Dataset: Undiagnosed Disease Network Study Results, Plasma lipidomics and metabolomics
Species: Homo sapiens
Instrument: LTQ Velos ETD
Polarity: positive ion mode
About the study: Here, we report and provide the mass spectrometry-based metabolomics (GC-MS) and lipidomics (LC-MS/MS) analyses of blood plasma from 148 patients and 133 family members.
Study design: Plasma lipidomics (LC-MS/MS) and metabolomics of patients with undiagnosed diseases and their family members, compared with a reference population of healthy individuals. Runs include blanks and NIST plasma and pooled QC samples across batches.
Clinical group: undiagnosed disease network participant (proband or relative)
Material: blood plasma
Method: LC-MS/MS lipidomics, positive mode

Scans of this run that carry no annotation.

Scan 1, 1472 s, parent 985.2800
**over 60%** 282.9744; 429.9921; 430.9813; 431.9950; 504.9924; 506.0026
**25 to 60%** 280.9377; 281.9504; 283.9807; 342.9175; 355.9922; 356.9742; 357.9888; 428.9697; 432.9883; 504.0599; 507.0101
**5 to 25%** 508.0180

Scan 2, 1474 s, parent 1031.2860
**over 60%** 1014.4482
**25 to 60%** 972.4534; 1002.8572
**5 to 25%** 399.1021; 549.9881; 602.6398; 670.6057; 732.5360; 747.5928; 901.1648; 914.5801; 973.6897; 984.2247; 996.6451; 999.8752; 1000.9716; 1002.1361; 1015.1964

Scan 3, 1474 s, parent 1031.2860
**over 60%** 970.7289; 1012.8753
**25 to 60%** 574.6693; 662.4951; 930.6919; 971.4597; 972.2102; 982.2444; 986.8262; 995.8362
**5 to 25%** 385.3144; 576.5392; 669.6918; 705.0026; 809.7053; 838.8204; 903.8445; 1013.8947

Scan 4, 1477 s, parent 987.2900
**over 60%** 282.9657; 430.9782; 432.0132; 433.0209; 434.0128; 505.9851; 507.0546; 508.0311
**25 to 60%** 280.9534; 281.9655; 284.0681; 285.0576; 342.9117; 356.9968; 358.0664; 430.0668; 505.0119; 969.8333

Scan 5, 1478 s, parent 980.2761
**over 60%** 149.0447; 221.0841; 281.0508; 299.0615; 341.0174; 355.0695; 359.0284
**25 to 60%** 225.0426; 239.0950; 285.0095; 415.0365
**5 to 25%** 147.0655; 207.0325; 266.9988; 344.9762; 400.9844; 429.0885; 475.0015

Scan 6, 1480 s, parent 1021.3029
**over 60%** 851.8723; 878.6684; 936.7006; 1003.6702
**25 to 60%** 677.9725; 837.9819; 933.8686; 935.9790; 962.7863; 990.8596; 1002.5718
**5 to 25%** 372.1192; 631.8071; 814.7231; 947.5508; 984.7256; 986.8847; 988.0533

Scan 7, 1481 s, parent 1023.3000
**over 60%** 826.5608; 937.9131; 938.7483; 1006.5457
**25 to 60%** 291.1573; 717.6716; 853.6785; 919.8487; 960.9591; 963.6840; 964.7573; 993.4868; 1004.8215
**5 to 25%** 647.1707; 879.9922; 908.8239; 977.8849; 1021.7018

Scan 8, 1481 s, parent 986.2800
**over 60%** 282.9938; 431.0777; 432.9962; 507.0509
**25 to 60%** 281.1376; 282.1020; 284.1175; 342.9958; 357.0986; 359.0463; 430.0966; 432.0561; 434.1058; 505.1487; 506.1371; 508.1708; 928.6542; 968.9814

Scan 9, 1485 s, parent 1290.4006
**over 60%** 925.7869; 942.8053; 1204.6501; 1233.3160; 1240.2305; 1272.0653
**25 to 60%** 1254.5269; 1273.0933
**5 to 25%** 833.1978; 1240.9019

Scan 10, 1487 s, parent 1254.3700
**over 60%** 1205.2111
**25 to 60%** 1204.5702
**5 to 25%** 983.1875
**up to 5%** 313.1273; 908.3596; 979.3817; 980.4578; 981.1840; 982.1733; 1191.2511; 1203.4994

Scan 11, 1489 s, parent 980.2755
**over 60%** 149.0446; 221.0841; 281.0509; 299.0613; 341.0172; 355.0695; 359.0281
**25 to 60%** 225.0428; 239.0947; 285.0090; 415.0363
**5 to 25%** 147.0655; 207.0319; 266.9991; 326.9646; 344.9765; 400.9849; 429.0898

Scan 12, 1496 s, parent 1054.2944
**over 60%** 149.0448; 221.0843; 281.0510; 299.0615; 341.0175; 355.0698
**25 to 60%** 147.0655; 222.0845; 225.0427; 239.0949; 282.0515; 285.0094; 342.0178; 356.0703; 359.0285; 415.0365
**5 to 25%** 207.0322; 266.9988
